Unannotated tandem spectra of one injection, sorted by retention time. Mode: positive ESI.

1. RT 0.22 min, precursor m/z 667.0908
158.964 ... 2, 191.077 ... 20, 200.040 ... 2, 219.085 ... 4, 226.953 ... 6, 259.061 ... 4, 327.055 ... 5, 416.973 ... 2, 498.850 ... 2, 540.002 ... 8, 558.008 ... 3, 622.030 ... 100, 623.032 ... 21

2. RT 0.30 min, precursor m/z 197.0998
76.926 ... 8, 83.055 ... 10, 93.042 ... 22, 95.066 ... 10, 107.065 ... 8, 110.070 ... 100, 116.075 ... 7, 136.083 ... 7, 137.133 ... 6, 151.098 ... 7, 152.110 ... 6, 154.939 ... 6, 156.079 ... 12

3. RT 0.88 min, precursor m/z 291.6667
84.043 ... 7, 84.083 ... 23, 129.064 ... 7, 129.102 ... 100, 139.084 ... 6, 169.135 ... 7, 181.133 ... 7, 195.081 ... 7, 195.109 ... 7, 215.137 ... 36, 216.144 ... 7, 222.123 ... 11, 240.134 ... 51, 254.145 ... 16

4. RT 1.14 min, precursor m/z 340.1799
110.071 ... 100, 130.049 ... 28, 147.078 ... 17, 155.092 ... 71, 168.077 ... 16, 186.088 ... 14, 244.127 ... 20, 249.098 ... 44, 266.123 ... 68, 267.128 ... 20, 287.123 ... 27, 288.113 ... 42, 305.134 ... 46, 323.148 ... 52

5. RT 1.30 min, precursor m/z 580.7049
130.051 ... 32, 131.053 ... 13, 147.077 ... 23, 153.073 ... 11, 156.105 ... 13, 171.079 ... 12, 201.121 ... 100, 215.139 ... 13, 227.067 ... 17, 229.120 ... 14, 244.093 ... 14, 245.079 ... 10, 262.096 ... 21, 351.177 ... 20

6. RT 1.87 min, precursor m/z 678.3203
147.077 ... 13, 235.082 ... 42, 244.131 ... 100, 294.117 ... 15, 304.108 ... 88, 322.116 ... 72, 332.143 ... 23, 389.189 ... 24, 407.208 ... 34, 417.192 ... 49, 418.186 ... 21, 435.206 ... 47, 436.202 ... 19, 678.327 ... 76

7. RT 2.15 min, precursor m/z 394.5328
84.081 ... 18, 110.072 ... 100, 129.104 ... 24, 130.048 ... 17, 148.060 ... 19, 178.133 ... 60, 193.098 ... 12, 223.155 ... 83, 224.154 ... 15, 227.067 ... 13, 239.154 ... 22, 251.149 ... 57, 355.163 ... 13, 361.192 ... 24

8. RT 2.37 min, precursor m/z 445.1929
84.042 ... 14, 102.056 ... 29, 130.051 ... 100, 142.089 ... 15, 147.078 ... 46, 195.078 ... 19, 197.132 ... 17, 201.129 ... 15, 211.150 ... 15, 215.139 ... 52, 216.137 ... 12, 223.071 ... 11, 241.078 ... 37, 244.131 ... 30

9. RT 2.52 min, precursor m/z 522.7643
129.102 ... 60, 148.060 ... 47, 157.097 ... 40, 185.093 ... 50, 235.092 ... 89, 239.150 ... 49, 240.135 ... 56, 242.149 ... 60, 245.075 ... 28, 332.142 ... 100, 373.169 ... 45, 444.246 ... 30, 472.238 ... 52, 484.206 ... 35

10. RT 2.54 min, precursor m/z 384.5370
101.071 ... 12, 110.071 ... 100, 155.092 ... 46, 183.149 ... 12, 207.123 ... 17, 217.116 ... 15, 235.120 ... 26, 237.128 ... 17, 249.097 ... 26, 259.136 ... 40, 266.125 ... 62, 267.131 ... 11, 315.151 ... 11, 363.176 ... 31

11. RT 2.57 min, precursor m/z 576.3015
110.072 ... 14, 155.091 ... 18, 217.119 ... 89, 235.117 ... 35, 259.137 ... 14, 266.123 ... 38, 314.170 ... 100, 315.171 ... 26, 331.158 ... 15, 363.177 ... 37, 419.717 ... 14, 428.211 ... 26, 500.233 ... 15, 573.311 ... 14

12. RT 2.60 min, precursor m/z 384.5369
84.043 ... 11, 101.072 ... 12, 110.071 ... 100, 155.094 ... 48, 183.149 ... 11, 199.108 ... 13, 207.124 ... 17, 217.119 ... 24, 235.118 ... 33, 237.128 ... 16, 249.099 ... 24, 259.134 ... 35, 266.125 ... 65, 363.175 ... 31

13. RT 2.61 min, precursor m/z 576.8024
110.071 ... 16, 155.092 ... 15, 217.118 ... 73, 218.121 ... 12, 235.119 ... 35, 259.136 ... 11, 266.124 ... 29, 314.169 ... 100, 315.170 ... 20, 331.158 ... 13, 363.178 ... 36, 428.214 ... 16, 500.235 ... 16, 573.315 ... 12

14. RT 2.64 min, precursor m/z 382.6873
110.071 ... 100, 155.091 ... 54, 183.150 ... 15, 195.076 ... 20, 207.125 ... 20, 217.121 ... 21, 235.119 ... 31, 237.126 ... 16, 244.167 ... 27, 249.097 ... 26, 259.136 ... 28, 266.125 ... 95, 296.162 ... 13, 363.178 ... 38

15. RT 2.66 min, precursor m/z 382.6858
110.071 ... 100, 155.092 ... 44, 195.076 ... 14, 207.122 ... 21, 217.120 ... 22, 235.118 ... 25, 237.125 ... 14, 244.163 ... 30, 249.099 ... 22, 259.134 ... 33, 266.124 ... 78, 315.152 ... 12, 345.165 ... 12, 363.175 ... 23

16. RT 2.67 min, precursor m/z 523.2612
110.073 ... 5, 129.102 ... 9, 132.079 ... 5, 183.146 ... 16, 199.110 ... 5, 211.144 ... 9, 213.091 ... 5, 213.126 ... 5, 217.119 ... 90, 218.121 ... 15, 244.133 ... 6, 314.124 ... 5, 314.171 ... 100, 315.169 ... 14

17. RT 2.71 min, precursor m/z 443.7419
110.072 ... 11, 166.063 ... 20, 199.106 ... 11, 201.123 ... 20, 207.125 ... 18, 217.117 ... 74, 235.119 ... 100, 236.119 ... 15, 244.171 ... 11, 266.127 ... 13, 294.118 ... 18, 314.172 ... 38, 363.174 ... 54, 391.167 ... 16

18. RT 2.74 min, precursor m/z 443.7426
110.073 ... 33, 155.090 ... 23, 166.062 ... 26, 169.133 ... 21, 183.150 ... 29, 201.124 ... 31, 207.126 ... 28, 217.114 ... 88, 235.119 ... 100, 236.118 ... 31, 314.167 ... 57, 328.200 ... 22, 363.173 ... 67, 391.173 ... 24

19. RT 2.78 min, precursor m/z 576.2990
120.081 ... 13, 155.093 ... 13, 217.119 ... 100, 218.121 ... 10, 226.120 ... 24, 235.119 ... 21, 245.128 ... 12, 266.126 ... 18, 314.171 ... 45, 315.160 ... 12, 331.161 ... 20, 363.179 ... 20, 428.215 ... 40, 429.221 ... 9

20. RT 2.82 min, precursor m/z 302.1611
84.045 ... 31, 98.060 ... 26, 115.092 ... 21, 129.102 ... 17, 130.050 ... 53, 136.076 ... 100, 137.069 ... 19, 147.076 ... 47, 169.133 ... 87, 197.130 ... 84, 227.105 ... 49, 233.129 ... 66, 244.128 ... 44, 261.120 ... 26

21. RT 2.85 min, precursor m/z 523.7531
110.072 ... 40, 129.102 ... 13, 156.075 ... 12, 170.040 ... 14, 217.120 ... 100, 218.124 ... 12, 219.109 ... 13, 227.115 ... 48, 244.129 ... 16, 314.173 ... 20, 348.153 ... 30, 376.156 ... 22, 394.161 ... 97, 395.163 ... 17

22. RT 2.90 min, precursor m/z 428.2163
110.071 ... 58, 155.094 ... 22, 166.061 ... 35, 217.117 ... 66, 235.118 ... 38, 241.110 ... 20, 259.135 ... 20, 266.126 ... 42, 269.107 ... 100, 302.145 ... 33, 324.655 ... 29, 363.177 ... 40, 380.168 ... 59, 397.165 ... 56

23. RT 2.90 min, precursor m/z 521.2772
102.057 ... 10, 129.103 ... 40, 133.060 ... 18, 201.123 ... 34, 217.117 ... 100, 226.118 ... 9, 229.117 ... 15, 231.097 ... 11, 244.094 ... 25, 244.131 ... 22, 245.114 ... 62, 259.092 ... 13, 359.117 ... 14, 456.204 ... 9

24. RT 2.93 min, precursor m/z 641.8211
183.149 ... 10, 217.118 ... 84, 235.120 ... 17, 241.112 ... 10, 266.120 ... 10, 269.106 ... 30, 314.170 ... 100, 315.171 ... 10, 324.656 ... 10, 363.178 ... 16, 380.174 ... 26, 391.176 ... 9, 397.166 ... 29, 573.310 ... 9

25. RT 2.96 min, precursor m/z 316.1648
112.087 ... 10, 140.084 ... 4, 141.101 ... 7, 157.109 ... 6, 183.123 ... 21, 184.125 ... 4, 185.092 ... 5, 195.074 ... 13, 200.149 ... 26, 213.088 ... 24, 227.114 ... 12, 255.108 ... 14, 272.134 ... 100, 273.135 ... 13

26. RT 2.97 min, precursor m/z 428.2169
110.071 ... 81, 155.092 ... 33, 183.148 ... 30, 207.121 ... 22, 217.119 ... 65, 235.118 ... 35, 259.137 ... 25, 266.123 ... 77, 269.106 ... 100, 302.145 ... 40, 363.178 ... 47, 380.170 ... 39, 380.674 ... 29, 397.167 ... 69

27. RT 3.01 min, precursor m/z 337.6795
130.050 ... 47, 136.076 ... 41, 137.080 ... 5, 143.118 ... 60, 144.124 ... 5, 147.077 ... 61, 148.078 ... 4, 171.112 ... 7, 227.103 ... 24, 233.129 ... 65, 234.132 ... 10, 244.130 ... 100, 245.132 ... 13, 261.123 ... 15

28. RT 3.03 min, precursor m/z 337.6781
84.046 ... 9, 115.085 ... 8, 130.050 ... 48, 136.075 ... 38, 143.118 ... 48, 144.123 ... 5, 147.076 ... 56, 171.113 ... 7, 227.104 ... 28, 228.102 ... 6, 233.128 ... 61, 244.128 ... 100, 245.127 ... 9, 261.123 ... 11

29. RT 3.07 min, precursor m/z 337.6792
115.088 ... 10, 129.100 ... 9, 130.050 ... 41, 136.078 ... 19, 143.118 ... 47, 147.076 ... 40, 209.092 ... 18, 227.101 ... 20, 228.112 ... 13, 233.132 ... 38, 244.129 ... 100, 245.128 ... 15, 255.112 ... 10, 272.137 ... 18

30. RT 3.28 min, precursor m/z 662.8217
110.071 ... 35, 140.068 ... 23, 203.102 ... 93, 217.081 ... 21, 231.098 ... 58, 235.119 ... 22, 244.128 ... 20, 245.079 ... 23, 253.127 ... 38, 346.128 ... 33, 475.161 ... 24, 605.297 ... 36, 622.029 ... 19, 662.823 ... 100

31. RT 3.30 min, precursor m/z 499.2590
155.092 ... 11, 181.099 ... 9, 191.082 ... 27, 217.118 ... 92, 218.121 ... 13, 266.122 ... 13, 314.171 ... 50, 315.173 ... 12, 346.152 ... 44, 347.156 ... 11, 363.179 ... 50, 446.212 ... 24, 474.210 ... 100, 475.212 ... 25

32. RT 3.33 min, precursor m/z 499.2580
110.070 ... 14, 155.093 ... 10, 181.098 ... 10, 191.082 ... 26, 217.119 ... 90, 218.122 ... 11, 266.124 ... 17, 314.173 ... 49, 318.159 ... 13, 346.150 ... 48, 363.176 ... 44, 446.215 ... 24, 474.211 ... 100, 475.212 ... 12

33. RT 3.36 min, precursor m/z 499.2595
110.069 ... 32, 129.102 ... 13, 181.095 ... 17, 191.084 ... 31, 215.135 ... 31, 217.119 ... 100, 227.104 ... 15, 266.119 ... 30, 314.170 ... 35, 346.150 ... 63, 363.180 ... 52, 446.215 ... 32, 474.208 ... 98, 475.216 ... 18

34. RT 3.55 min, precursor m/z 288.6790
93.043 ... 7, 110.071 ... 100, 111.073 ... 3, 116.070 ... 13, 138.067 ... 5, 155.093 ... 5, 178.133 ... 55, 179.138 ... 12, 181.108 ... 5, 206.131 ... 8, 223.154 ... 50, 224.161 ... 6, 234.124 ... 4, 251.150 ... 12

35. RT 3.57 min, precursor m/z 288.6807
93.042 ... 4, 95.059 ... 8, 110.070 ... 100, 111.075 ... 9, 116.070 ... 17, 138.065 ... 4, 166.068 ... 3, 178.134 ... 49, 179.138 ... 4, 181.106 ... 3, 206.129 ... 7, 223.155 ... 43, 224.159 ... 6, 251.146 ... 16

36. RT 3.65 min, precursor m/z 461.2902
110.076 ... 62, 157.095 ... 33, 169.151 ... 15, 178.133 ... 37, 179.150 ... 16, 183.158 ... 23, 206.132 ... 24, 223.158 ... 92, 229.155 ... 100, 244.129 ... 16, 251.148 ... 46, 263.143 ... 51, 348.193 ... 25, 360.186 ... 28

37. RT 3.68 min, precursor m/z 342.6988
86.098 ... 24, 102.057 ... 8, 130.051 ... 3, 133.062 ... 7, 170.120 ... 4, 183.150 ... 4, 185.159 ... 4, 197.131 ... 8, 213.089 ... 22, 215.141 ... 100, 216.148 ... 16, 230.114 ... 11, 243.136 ... 69, 244.141 ... 11

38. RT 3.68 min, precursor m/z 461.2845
110.074 ... 37, 157.094 ... 17, 169.133 ... 36, 178.139 ... 21, 183.151 ... 35, 197.128 ... 22, 223.158 ... 47, 229.158 ... 84, 251.151 ... 23, 263.141 ... 100, 264.146 ... 18, 348.194 ... 45, 360.194 ... 50, 461.280 ... 54

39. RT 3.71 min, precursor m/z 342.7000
86.090 ... 9, 102.058 ... 16, 120.084 ... 9, 133.060 ... 15, 170.121 ... 12, 197.130 ... 9, 211.140 ... 8, 213.087 ... 25, 215.140 ... 100, 216.149 ... 11, 217.143 ... 9, 230.116 ... 18, 243.134 ... 94, 244.135 ... 11

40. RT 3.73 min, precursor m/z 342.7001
86.094 ... 15, 102.045 ... 12, 129.066 ... 10, 140.144 ... 11, 152.103 ... 8, 183.147 ... 14, 197.132 ... 18, 213.080 ... 15, 215.140 ... 100, 221.144 ... 8, 230.101 ... 10, 243.136 ... 60, 244.139 ... 18, 317.146 ... 8

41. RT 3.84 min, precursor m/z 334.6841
86.097 ... 11, 125.073 ... 13, 141.102 ... 19, 156.103 ... 39, 167.082 ... 58, 183.149 ... 8, 184.108 ... 25, 195.076 ... 23, 201.124 ... 100, 202.127 ... 11, 212.105 ... 37, 229.154 ... 44, 239.139 ... 17, 309.145 ... 16

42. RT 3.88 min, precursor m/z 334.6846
86.098 ... 22, 125.071 ... 46, 141.100 ... 28, 156.103 ... 48, 167.082 ... 35, 183.120 ... 13, 184.106 ... 31, 195.075 ... 17, 201.124 ... 100, 212.101 ... 48, 229.158 ... 40, 239.136 ... 16, 267.136 ... 15, 309.148 ... 26

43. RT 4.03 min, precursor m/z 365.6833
120.080 ... 12, 122.062 ... 11, 129.102 ... 31, 130.088 ... 15, 147.113 ... 32, 167.081 ... 70, 184.047 ... 7, 209.125 ... 9, 217.132 ... 62, 226.148 ... 11, 226.167 ... 8, 244.165 ... 100, 245.127 ... 9, 245.165 ... 11

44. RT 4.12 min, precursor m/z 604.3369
130.049 ... 29, 147.077 ... 49, 173.128 ... 23, 183.150 ... 20, 226.120 ... 48, 229.154 ... 24, 248.125 ... 58, 340.163 ... 86, 341.169 ... 16, 425.253 ... 17, 453.248 ... 42, 458.257 ... 17, 555.315 ... 100, 556.313 ... 27

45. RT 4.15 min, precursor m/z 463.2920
102.056 ... 8, 115.088 ... 15, 118.086 ... 10, 129.101 ... 23, 197.129 ... 10, 198.126 ... 26, 215.142 ... 10, 226.118 ... 100, 227.121 ... 13, 228.166 ... 7, 263.138 ... 7, 339.200 ... 38, 340.198 ... 11, 453.268 ... 9

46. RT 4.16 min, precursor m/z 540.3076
141.102 ... 8, 155.118 ... 20, 183.113 ... 14, 183.148 ... 16, 195.112 ... 9, 200.139 ... 69, 211.145 ... 15, 215.136 ... 100, 216.138 ... 9, 228.132 ... 8, 308.201 ... 12, 391.230 ... 9, 409.242 ... 12, 537.300 ... 14

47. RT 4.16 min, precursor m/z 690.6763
120.079 ... 29, 195.113 ... 27, 226.117 ... 30, 269.107 ... 32, 278.148 ... 27, 323.170 ... 20, 331.163 ... 48, 395.234 ... 25, 397.167 ... 26, 428.215 ... 100, 429.217 ... 35, 485.246 ... 20, 533.766 ... 22, 673.339 ... 19

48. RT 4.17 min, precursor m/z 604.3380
130.050 ... 29, 147.075 ... 42, 183.148 ... 29, 211.145 ... 21, 226.118 ... 62, 231.103 ... 21, 248.122 ... 58, 277.164 ... 21, 340.160 ... 83, 425.249 ... 22, 453.236 ... 45, 458.257 ... 18, 555.309 ... 100, 556.309 ... 29

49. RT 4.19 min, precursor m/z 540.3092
141.101 ... 12, 155.118 ... 16, 183.149 ... 24, 195.110 ... 11, 200.139 ... 61, 201.121 ... 10, 211.144 ... 18, 215.139 ... 100, 216.142 ... 14, 228.138 ... 13, 308.196 ... 23, 391.231 ... 13, 409.243 ... 14, 537.307 ... 11

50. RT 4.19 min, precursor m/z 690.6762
120.085 ... 42, 195.114 ... 28, 226.117 ... 31, 269.108 ... 42, 278.153 ... 29, 323.172 ... 35, 331.164 ... 61, 363.180 ... 26, 380.178 ... 25, 395.238 ... 21, 397.161 ... 25, 428.213 ... 100, 429.223 ... 24, 673.340 ... 28

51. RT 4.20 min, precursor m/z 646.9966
120.079 ... 57, 217.083 ... 26, 226.118 ... 47, 244.132 ... 26, 278.153 ... 45, 296.158 ... 32, 331.161 ... 61, 363.183 ... 33, 419.726 ... 39, 428.219 ... 100, 429.221 ... 38, 558.286 ... 32, 567.287 ... 30, 573.320 ... 27

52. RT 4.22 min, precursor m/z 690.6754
120.079 ... 30, 226.119 ... 36, 229.156 ... 26, 244.129 ... 22, 269.103 ... 40, 278.141 ... 35, 323.168 ... 31, 331.158 ... 57, 380.167 ... 28, 397.162 ... 24, 428.212 ... 100, 429.207 ... 25, 485.234 ... 23, 682.856 ... 22

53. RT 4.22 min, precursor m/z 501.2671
127.086 ... 32, 136.078 ... 54, 155.083 ... 26, 169.134 ... 49, 181.093 ... 41, 197.129 ... 36, 209.090 ... 18, 215.137 ... 100, 226.118 ... 30, 230.113 ... 51, 258.109 ... 27, 292.129 ... 30, 339.209 ... 21, 421.170 ... 28

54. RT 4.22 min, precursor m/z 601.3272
127.089 ... 21, 136.087 ... 22, 147.077 ... 27, 155.083 ... 53, 183.149 ... 100, 211.144 ... 55, 226.115 ... 36, 248.124 ... 29, 277.169 ... 28, 284.146 ... 21, 300.186 ... 77, 340.162 ... 37, 453.238 ... 22, 555.306 ... 43

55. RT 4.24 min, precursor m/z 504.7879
102.056 ... 9, 169.132 ... 9, 197.126 ... 14, 198.126 ... 14, 213.091 ... 24, 226.121 ... 60, 230.114 ... 100, 231.117 ... 9, 243.136 ... 14, 325.184 ... 21, 339.202 ... 31, 438.274 ... 9, 468.242 ... 34, 469.248 ... 9

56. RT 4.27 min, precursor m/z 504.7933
197.135 ... 22, 198.125 ... 18, 213.082 ... 27, 226.119 ... 52, 227.106 ... 13, 229.160 ... 16, 230.114 ... 100, 231.117 ... 12, 243.137 ... 19, 325.187 ... 28, 339.203 ... 40, 438.271 ... 14, 468.250 ... 51, 469.264 ... 12

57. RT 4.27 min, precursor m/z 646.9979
110.074 ... 33, 120.083 ... 59, 195.117 ... 47, 216.100 ... 36, 217.084 ... 36, 226.122 ... 60, 266.125 ... 37, 278.148 ... 43, 315.150 ... 40, 331.160 ... 48, 363.185 ... 42, 395.228 ... 34, 419.717 ... 46, 428.213 ... 100

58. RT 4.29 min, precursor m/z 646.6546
120.086 ... 26, 226.121 ... 40, 235.119 ... 33, 266.123 ... 32, 278.152 ... 37, 296.164 ... 31, 331.162 ... 52, 363.180 ... 39, 405.731 ... 25, 419.722 ... 33, 428.216 ... 100, 616.834 ... 29, 617.330 ... 29, 628.305 ... 30

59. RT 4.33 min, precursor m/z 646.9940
120.083 ... 27, 155.096 ... 23, 195.112 ... 22, 226.119 ... 27, 230.114 ... 31, 266.124 ... 29, 331.161 ... 35, 363.183 ... 29, 428.212 ... 100, 429.219 ... 22, 558.290 ... 21, 616.825 ... 27, 644.305 ... 76, 645.314 ... 36

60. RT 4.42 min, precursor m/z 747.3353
129.105 ... 6, 147.113 ... 8, 226.156 ... 12, 229.156 ... 6, 232.067 ... 5, 244.165 ... 85, 245.170 ... 14, 260.054 ... 3, 329.121 ... 5, 341.183 ... 4, 357.113 ... 28, 358.117 ... 8, 504.179 ... 3, 747.339 ... 100

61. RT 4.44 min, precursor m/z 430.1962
167.080 ... 15, 217.137 ... 29, 226.152 ... 15, 261.132 ... 35, 278.150 ... 15, 287.162 ... 25, 310.160 ... 54, 316.139 ... 26, 330.140 ... 24, 380.668 ... 100, 381.165 ... 69, 382.163 ... 15, 383.197 ... 20, 423.202 ... 38

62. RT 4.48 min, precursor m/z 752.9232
215.139 ... 100, 216.142 ... 14, 226.119 ... 29, 230.113 ... 16, 316.187 ... 11, 340.164 ... 40, 341.170 ... 11, 425.253 ... 13, 453.243 ... 43, 537.308 ... 14, 635.341 ... 10, 636.342 ... 9, 638.355 ... 17, 653.361 ... 24

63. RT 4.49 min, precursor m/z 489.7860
116.070 ... 15, 134.074 ... 38, 173.128 ... 71, 198.126 ... 30, 226.118 ... 64, 229.153 ... 100, 247.156 ... 17, 275.150 ... 16, 312.165 ... 17, 323.137 ... 14, 326.212 ... 33, 340.163 ... 67, 341.158 ... 16, 453.239 ... 31

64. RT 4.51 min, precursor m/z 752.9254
215.139 ... 100, 216.142 ... 10, 226.121 ... 19, 316.182 ... 11, 340.162 ... 38, 341.162 ... 10, 425.251 ... 17, 453.244 ... 27, 540.271 ... 10, 636.330 ... 10, 638.358 ... 19, 639.352 ... 11, 653.348 ... 20, 654.347 ... 9

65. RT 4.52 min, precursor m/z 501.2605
116.072 ... 25, 120.079 ... 22, 136.075 ... 33, 155.079 ... 41, 173.129 ... 28, 183.146 ... 23, 213.088 ... 51, 215.141 ... 28, 226.124 ... 25, 230.115 ... 100, 233.127 ... 22, 252.137 ... 22, 337.222 ... 47, 340.164 ... 33

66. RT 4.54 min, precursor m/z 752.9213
215.136 ... 100, 216.136 ... 11, 226.117 ... 30, 316.181 ... 11, 340.163 ... 37, 357.193 ... 9, 425.247 ... 10, 426.252 ... 10, 453.238 ... 29, 537.302 ... 12, 635.346 ... 14, 636.335 ... 10, 638.346 ... 24, 653.353 ... 31

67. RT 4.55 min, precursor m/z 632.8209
86.097 ... 11, 147.074 ... 23, 155.086 ... 10, 183.155 ... 18, 213.106 ... 12, 217.131 ... 12, 229.153 ... 13, 244.125 ... 100, 245.095 ... 9, 252.133 ... 18, 337.225 ... 24, 338.234 ... 10, 365.219 ... 15, 609.350 ... 11

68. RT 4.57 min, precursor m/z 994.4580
233.129 ... 26, 261.125 ... 82, 358.135 ... 24, 376.189 ... 100, 377.187 ... 21, 489.271 ... 26, 505.206 ... 35, 506.192 ... 28, 591.283 ... 18, 601.264 ... 21, 618.284 ... 47, 619.283 ... 45, 879.426 ... 21, 994.457 ... 44

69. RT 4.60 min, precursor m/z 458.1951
86.098 ... 4, 110.071 ... 5, 116.062 ... 4, 129.115 ... 4, 154.050 ... 22, 183.145 ... 14, 202.056 ... 17, 212.143 ... 5, 229.157 ... 100, 230.152 ... 10, 262.137 ... 4, 262.992 ... 4, 263.136 ... 7, 401.689 ... 4

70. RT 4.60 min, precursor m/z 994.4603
233.127 ... 23, 261.126 ... 53, 358.131 ... 27, 376.191 ... 100, 377.193 ... 26, 489.279 ... 31, 505.221 ... 37, 506.201 ... 42, 601.262 ... 17, 618.305 ... 42, 619.286 ... 54, 620.296 ... 19, 879.369 ... 23, 994.457 ... 35

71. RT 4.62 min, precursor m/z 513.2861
120.083 ... 23, 167.119 ... 9, 171.151 ... 20, 195.114 ... 14, 209.092 ... 8, 217.135 ... 29, 245.119 ... 100, 246.125 ... 14, 342.187 ... 36, 358.214 ... 11, 427.274 ... 16, 455.268 ... 29, 456.271 ... 8, 472.295 ... 14

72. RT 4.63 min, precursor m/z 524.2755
120.079 ... 15, 171.151 ... 52, 199.141 ... 23, 217.134 ... 23, 245.114 ... 100, 342.185 ... 26, 358.221 ... 16, 376.676 ... 27, 425.194 ... 40, 425.214 ... 43, 425.719 ... 26, 455.263 ... 30, 472.295 ... 21, 508.252 ... 23

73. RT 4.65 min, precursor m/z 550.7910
136.075 ... 34, 155.082 ... 31, 183.152 ... 26, 213.084 ... 19, 217.133 ... 25, 230.112 ... 100, 231.116 ... 14, 235.143 ... 22, 245.126 ... 16, 252.133 ... 19, 263.140 ... 10, 337.224 ... 49, 338.221 ... 10, 365.215 ... 23

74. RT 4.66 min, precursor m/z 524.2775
120.079 ... 14, 171.150 ... 57, 199.146 ... 24, 217.136 ... 15, 229.147 ... 16, 245.116 ... 100, 246.119 ... 21, 342.184 ... 27, 376.687 ... 29, 425.208 ... 41, 425.721 ... 23, 427.264 ... 12, 455.266 ... 27, 508.254 ... 21

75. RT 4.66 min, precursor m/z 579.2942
120.080 ... 13, 169.099 ... 12, 185.094 ... 12, 195.088 ... 10, 207.110 ... 13, 212.109 ... 11, 229.152 ... 100, 230.157 ... 14, 256.129 ... 10, 309.144 ... 11, 350.136 ... 11, 437.179 ... 10, 516.199 ... 10, 534.229 ... 23

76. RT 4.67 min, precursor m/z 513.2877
120.080 ... 27, 167.117 ... 10, 171.145 ... 23, 195.115 ... 13, 217.133 ... 31, 245.115 ... 100, 246.118 ... 15, 342.177 ... 39, 358.216 ... 10, 427.265 ... 18, 455.266 ... 28, 456.261 ... 9, 472.295 ... 14, 486.267 ... 9

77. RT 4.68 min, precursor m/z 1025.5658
245.120 ... 7, 342.186 ... 9, 373.171 ... 9, 455.264 ... 12, 583.327 ... 34, 584.323 ... 14, 653.401 ... 9, 654.408 ... 5, 781.462 ... 45, 782.456 ... 19, 827.431 ... 100, 828.429 ... 41, 829.432 ... 11, 1025.574 ... 71

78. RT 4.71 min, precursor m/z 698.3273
167.078 ... 9, 171.076 ... 7, 189.085 ... 9, 212.101 ... 14, 217.085 ... 36, 229.154 ... 100, 230.157 ... 20, 288.121 ... 9, 309.139 ... 7, 440.245 ... 14, 441.251 ... 6, 534.210 ... 10, 554.763 ... 6, 555.264 ... 9

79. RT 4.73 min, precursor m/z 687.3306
167.082 ... 13, 185.092 ... 8, 189.089 ... 6, 212.102 ... 20, 217.083 ... 27, 229.155 ... 100, 230.156 ... 11, 288.117 ... 6, 309.142 ... 7, 314.148 ... 6, 440.248 ... 12, 534.220 ... 17, 535.228 ... 7, 647.313 ... 6

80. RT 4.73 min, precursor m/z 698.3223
167.086 ... 8, 189.090 ... 12, 212.100 ... 16, 217.082 ... 36, 229.154 ... 100, 230.163 ... 10, 288.116 ... 14, 440.254 ... 19, 462.210 ... 8, 462.249 ... 7, 534.229 ... 15, 554.760 ... 8, 555.286 ... 10, 575.316 ... 7

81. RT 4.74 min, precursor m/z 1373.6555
212.102 ... 15, 229.150 ... 31, 440.250 ... 80, 441.248 ... 25, 553.332 ... 13, 647.293 ... 13, 821.325 ... 26, 906.415 ... 15, 916.408 ... 17, 934.418 ... 100, 935.410 ... 40, 936.434 ... 13, 1145.505 ... 15, 1373.670 ... 92

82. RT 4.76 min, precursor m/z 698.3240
167.080 ... 8, 183.157 ... 8, 189.089 ... 16, 212.103 ... 17, 217.080 ... 45, 229.156 ... 100, 230.162 ... 16, 288.119 ... 12, 309.145 ... 17, 462.251 ... 9, 534.220 ... 17, 575.333 ... 8, 662.220 ... 16, 663.205 ... 12

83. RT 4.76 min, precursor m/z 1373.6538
229.154 ... 16, 440.252 ... 100, 441.255 ... 26, 534.229 ... 17, 535.233 ... 21, 624.251 ... 23, 625.275 ... 14, 646.231 ... 15, 821.341 ... 22, 916.395 ... 18, 934.415 ... 86, 935.400 ... 46, 1146.529 ... 14, 1373.655 ... 86

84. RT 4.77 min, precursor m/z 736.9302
183.149 ... 8, 197.128 ... 17, 212.109 ... 12, 213.123 ... 100, 214.127 ... 14, 215.136 ... 13, 217.133 ... 14, 229.158 ... 18, 244.128 ... 13, 312.189 ... 8, 325.179 ... 10, 360.189 ... 11, 620.343 ... 10, 639.354 ... 9

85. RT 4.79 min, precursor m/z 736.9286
116.071 ... 7, 197.131 ... 6, 200.140 ... 7, 213.124 ... 100, 213.159 ... 11, 214.130 ... 17, 215.132 ... 6, 217.133 ... 20, 245.126 ... 20, 360.196 ... 15, 523.290 ... 6, 620.323 ... 8, 622.047 ... 9, 638.341 ... 8

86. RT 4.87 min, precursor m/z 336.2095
98.060 ... 14, 103.053 ... 12, 120.082 ... 100, 121.086 ... 10, 126.057 ... 11, 167.118 ... 12, 171.150 ... 42, 182.118 ... 10, 195.112 ... 20, 197.131 ... 12, 199.147 ... 20, 217.137 ... 23, 245.128 ... 14, 279.169 ... 9

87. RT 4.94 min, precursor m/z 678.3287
167.080 ... 17, 183.149 ... 18, 199.069 ... 26, 212.101 ... 17, 213.121 ... 19, 226.122 ... 12, 229.156 ... 100, 230.152 ... 12, 235.107 ... 16, 245.131 ... 21, 367.158 ... 12, 440.243 ... 13, 534.224 ... 51, 535.758 ... 13

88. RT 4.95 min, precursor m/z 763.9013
147.076 ... 18, 183.147 ... 9, 217.131 ... 13, 229.155 ... 8, 230.159 ... 6, 244.129 ... 100, 245.122 ... 16, 300.124 ... 6, 326.207 ... 11, 337.218 ... 19, 357.210 ... 7, 365.212 ... 8, 656.307 ... 8, 656.339 ... 8

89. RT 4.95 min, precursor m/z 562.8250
120.079 ... 34, 171.149 ... 52, 199.107 ... 72, 199.145 ... 32, 217.130 ... 38, 227.102 ... 100, 229.117 ... 42, 245.128 ... 68, 342.181 ... 80, 344.183 ... 86, 455.262 ... 75, 456.267 ... 33, 472.289 ... 58, 555.325 ... 36

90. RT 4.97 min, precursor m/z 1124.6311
342.178 ... 11, 344.181 ... 11, 455.263 ... 10, 472.244 ... 10, 583.322 ... 34, 584.327 ... 12, 653.400 ... 9, 781.460 ... 51, 782.464 ... 24, 783.465 ... 5, 926.498 ... 96, 927.499 ... 48, 928.499 ... 14, 1124.634 ... 100

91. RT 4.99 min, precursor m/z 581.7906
171.151 ... 40, 332.187 ... 33, 396.212 ... 23, 419.209 ... 22, 433.192 ... 26, 433.714 ... 20, 482.735 ... 19, 483.233 ... 32, 509.755 ... 22, 523.246 ... 21, 523.749 ... 27, 532.251 ... 60, 532.764 ... 53, 581.797 ... 100

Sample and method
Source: Staphylococcus aureus
Instrument: impact
Run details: medium: RPMI + 10% LB; method: positive polarity, MS2; time: 3.75 h; strain: D712
Dataset: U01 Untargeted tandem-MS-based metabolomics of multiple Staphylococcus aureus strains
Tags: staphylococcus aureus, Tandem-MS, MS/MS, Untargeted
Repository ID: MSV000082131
